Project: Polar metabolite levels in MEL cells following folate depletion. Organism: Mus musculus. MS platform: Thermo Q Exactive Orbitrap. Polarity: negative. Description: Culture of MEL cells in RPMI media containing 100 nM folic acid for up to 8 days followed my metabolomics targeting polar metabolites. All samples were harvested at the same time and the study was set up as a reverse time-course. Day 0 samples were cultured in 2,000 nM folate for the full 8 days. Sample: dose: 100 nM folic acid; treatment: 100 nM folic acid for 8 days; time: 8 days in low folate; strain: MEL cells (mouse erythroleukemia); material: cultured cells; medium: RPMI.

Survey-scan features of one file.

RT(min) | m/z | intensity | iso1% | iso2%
14.34 | 293.177 | 4.4e5 | 18 | -
14.34 | 347.218 | 3.7e5 | 12 | -
14.34 | 237.125 | 1.6e5 | 15 | 8
14.34 | 96.978 | 1.6e5 | - | -
14.34 | 173.958 | 1.4e5 | - | -
14.34 | 211.061 | 8.0e4 | - | -
14.34 | 251.016 | 7.0e4 | - | -
14.34 | 251.095 | 6.1e4 | - | -
14.34 | 175.017 | 3.6e4 | - | -
14.34 | 127.999 | 3.6e4 | - | -
14.34 | 164.036 | 3.0e4 | - | -
14.34 | 385.163 | 2.9e4 | - | -
14.34 | 236.106 | 2.6e4 | - | -
14.37 | 95.980 | 2.5e5 | - | -
14.37 | 121.030 | 1.9e5 | - | -
14.37 | 156.078 | 1.7e5 | - | -
14.37 | 229.063 | 1.3e5 | - | -
14.37 | 125.900 | 6.9e4 | - | -
14.37 | 357.226 | 6.4e4 | - | -
14.37 | 257.087 | 5.4e4 | - | -
14.37 | 531.338 | 4.5e4 | - | -
14.37 | 543.311 | 4.0e4 | - | -
14.37 | 385.175 | 3.3e4 | - | -
14.37 | 475.164 | 2.7e4 | - | -
14.37 | 325.167 | 2.4e4 | - | -
14.39 | 138.094 | 1.1e5 | - | -
14.39 | 182.110 | 8.0e4 | - | -
14.39 | 505.979 | 7.5e4 | - | -
14.39 | 522.332 | 4.0e4 | - | -
14.39 | 175.033 | 3.4e4 | - | -
14.39 | 309.173 | 3.0e4 | - | -
14.39 | 355.057 | 2.5e4 | - | -
14.39 | 182.116 | 2.4e4 | - | -
14.39 | 206.031 | 2.4e4 | - | -
14.39 | 213.085 | 2.4e4 | - | -
14.39 | 130.015 | 2.3e4 | - | -
14.42 | 232.925 | 1.5e5 | - | -
14.42 | 175.109 | 5.4e4 | - | -
14.42 | 295.035 | 4.5e4 | - | -
14.42 | 174.963 | 3.0e4 | - | -
14.42 | 173.182 | 2.7e4 | - | -
14.42 | 407.051 | 2.6e4 | - | -
14.42 | 173.043 | 2.4e4 | - | -
14.42 | 587.276 | 2.4e4 | - | -
14.44 | 252.486 | 6.4e4 | - | -
14.44 | 537.980 | 5.6e4 | - | -
14.46 | 110.025 | 2.6e5 | - | -
14.49 | 310.903 | 3.2e4 | - | -
14.51 | 96.970 | 4.6e5 | - | -
14.51 | 96.978 | 1.6e5 | - | -
14.51 | 118.051 | 3.4e4 | - | -
14.51 | 277.146 | 2.7e4 | - | -
14.51 | 237.951 | 2.5e4 | - | -
14.51 | 179.057 | 2.3e4 | - | -
14.54 | 125.901 | 5.4e4 | - | -
14.54 | 94.984 | 3.3e4 | - | -
14.54 | 335.028 | 3.2e4 | - | -
14.54 | 242.962 | 3.2e4 | - | -
14.56 | 130.088 | 1.9e5 | - | -
14.56 | 221.155 | 2.7e4 | - | -
14.59 | 347.027 | 9.7e4 | 15 | -
14.61 | 313.932 | 1.3e5 | - | -
14.64 | 89.025 | 4.8e5 | - | -
14.64 | 110.025 | 2.4e5 | - | -
14.64 | 505.991 | 4.0e4 | - | -
14.66 | 235.954 | 2.9e5 | - | -
14.69 | 96.978 | 1.3e5 | - | -
14.71 | 196.977 | 2.7e4 | - | -
14.79 | 298.915 | 7.4e4 | - | -
14.88 | 220.937 | 4.4e4 | - | -
14.88 | 350.862 | 4.2e4 | - | -
14.96 | 84.009 | 5.1e5 | - | -
14.99 | 116.929 | 4.5e5 | - | -
14.99 | 195.906 | 1.2e5 | - | -
14.99 | 196.904 | 3.1e4 | - | -
14.99 | 291.954 | 2.5e4 | - | -
15.01 | 128.036 | 5.2e5 | - | -
15.04 | 272.884 | 2.1e5 | - | -
15.04 | 105.020 | 1.8e5 | - | -
15.09 | 112.938 | 5.5e4 | - | -
15.09 | 192.912 | 4.9e4 | - | -
15.11 | 89.025 | 5.3e5 | - | -
15.11 | 90.972 | 3.7e5 | - | -
15.11 | 117.020 | 2.5e5 | - | -
15.11 | 99.009 | 2.0e5 | - | -
15.11 | 135.030 | 1.7e5 | - | -
15.11 | 120.973 | 1.3e5 | - | -
15.14 | 117.929 | 5.5e4 | - | -
15.19 | 273.884 | 4.6e4 | - | -
15.19 | 125.900 | 4.2e4 | - | -
15.21 | 110.025 | 2.6e5 | - | -
15.24 | 320.897 | 5.1e4 | - | -
15.26 | 96.970 | 3.5e5 | - | -
15.29 | 95.980 | 2.0e5 | - | -
15.31 | 116.929 | 3.7e5 | - | -
15.39 | 94.993 | 3.7e5 | - | -
15.39 | 96.978 | 1.3e5 | - | -
15.44 | 117.020 | 2.2e5 | - | -
15.49 | 238.893 | 6.7e4 | - | -
15.49 | 125.901 | 3.8e4 | - | -
15.61 | 96.970 | 3.5e5 | - | -
15.61 | 318.859 | 4.7e4 | - | -
15.64 | 84.009 | 5.3e5 | - | -
15.64 | 116.929 | 3.7e5 | - | -
15.64 | 90.972 | 3.5e5 | - | -
15.64 | 147.030 | 2.9e5 | - | -
15.64 | 120.973 | 1.6e5 | - | -
15.64 | 360.890 | 2.4e4 | - | -
15.66 | 96.978 | 1.2e5 | - | -
15.66 | 94.978 | 2.6e4 | - | -
15.71 | 116.929 | 2.8e5 | - | -
15.71 | 236.954 | 3.5e4 | - | -
15.76 | 101.025 | 2.5e5 | - | -
15.79 | 194.941 | 3.9e4 | - | -
15.81 | 111.009 | 2.9e5 | - | -
15.81 | 117.020 | 2.3e5 | - | -
15.84 | 154.948 | 7.9e4 | - | -
15.84 | 125.901 | 3.9e4 | - | -
15.96 | 84.009 | 4.4e5 | - | -
15.96 | 90.972 | 3.5e5 | - | -
15.99 | 96.978 | 1.1e5 | - | -
15.99 | 125.901 | 3.7e4 | - | -
16.06 | 117.020 | 2.1e5 | - | -
16.09 | 128.036 | 4.8e5 | - | -
16.09 | 96.970 | 3.1e5 | - | -
16.09 | 120.973 | 1.6e5 | - | -
16.09 | 144.976 | 1.2e5 | - | -
16.14 | 125.901 | 3.2e4 | - | -
16.24 | 96.978 | 1.2e5 | - | -
16.27 | 95.981 | 1.7e5 | - | -
16.29 | 125.900 | 2.9e4 | - | -
16.32 | 84.009 | 4.4e5 | - | -
16.37 | 96.978 | 1.2e5 | - | -
16.39 | 96.970 | 2.9e5 | - | -
16.39 | 117.020 | 2.1e5 | - | -
16.44 | 125.900 | 2.9e4 | - | -
16.49 | 105.020 | 1.7e5 | - | -
16.57 | 96.970 | 3.0e5 | - | -
16.59 | 90.972 | 3.4e5 | - | -
16.64 | 116.929 | 3.2e5 | - | -
16.64 | 95.981 | 1.7e5 | - | -
16.64 | 125.901 | 4.3e4 | - | -
16.64 | 580.261 | 3.1e4 | - | -
16.69 | 84.009 | 5.3e5 | - | -
16.72 | 128.036 | 4.9e5 | - | -
16.72 | 120.973 | 2.0e5 | - | -
16.72 | 135.030 | 1.6e5 | - | -
16.72 | 121.030 | 1.6e5 | - | -
16.74 | 117.020 | 2.3e5 | 5 | -
16.74 | 130.088 | 1.7e5 | - | -
16.84 | 116.929 | 3.3e5 | - | -
16.84 | 96.978 | 1.2e5 | - | -
16.87 | 251.948 | 2.9e4 | - | -
16.92 | 128.036 | 4.8e5 | - | -
16.97 | 135.030 | 1.5e5 | - | -
17.00 | 96.970 | 3.0e5 | - | -
17.00 | 111.009 | 2.8e5 | - | -
17.00 | 75.009 | 1.3e5 | - | -
17.02 | 128.036 | 5.0e5 | - | -
17.02 | 90.972 | 3.3e5 | - | -
17.02 | 110.025 | 2.6e5 | - | -
17.02 | 101.025 | 2.6e5 | - | -
17.02 | 147.030 | 2.2e5 | - | -
17.02 | 117.020 | 2.1e5 | - | -
17.02 | 130.088 | 1.5e5 | - | -
17.02 | 96.978 | 1.2e5 | - | -
17.02 | 74.994 | 2.9e4 | - | -
17.02 | 125.900 | 2.7e4 | - | -
17.05 | 328.926 | 2.3e5 | - | -
17.15 | 96.970 | 2.9e5 | - | -
17.17 | 134.048 | 5.1e4 | - | -
17.27 | 84.009 | 4.8e5 | - | -
17.27 | 414.847 | 3.2e4 | - | -
17.35 | 120.973 | 2.4e5 | - | -
17.37 | 128.036 | 4.8e5 | - | -
17.37 | 110.025 | 2.8e5 | - | -
17.37 | 101.025 | 2.7e5 | - | -
17.45 | 84.009 | 5.2e5 | - | -
17.45 | 406.904 | 1.2e5 | 25 | -
17.45 | 125.901 | 2.9e4 | - | -
17.47 | 128.036 | 4.8e5 | - | -
17.47 | 116.929 | 4.2e5 | - | -
17.47 | 117.020 | 2.2e5 | - | -
17.47 | 329.926 | 3.9e4 | - | -
17.47 | 330.923 | 2.7e4 | - | -
17.50 | 105.020 | 1.7e5 | - | -
17.50 | 118.009 | 2.5e4 | - | -
17.57 | 116.929 | 3.8e5 | - | -
17.62 | 120.973 | 2.4e5 | - | -
17.62 | 117.020 | 1.9e5 | - | -
17.65 | 96.970 | 2.9e5 | - | -
17.65 | 130.088 | 1.6e5 | - | -
17.65 | 332.898 | 4.8e4 | - | -
17.67 | 121.030 | 1.5e5 | - | -
17.67 | 99.020 | 2.9e4 | - | -
17.72 | 96.978 | 1.1e5 | - | -
17.72 | 134.048 | 4.5e4 | - | -
17.75 | 392.865 | 3.7e4 | - | -
17.77 | 154.973 | 2.6e4 | - | -
17.83 | 105.020 | 1.6e5 | - | -
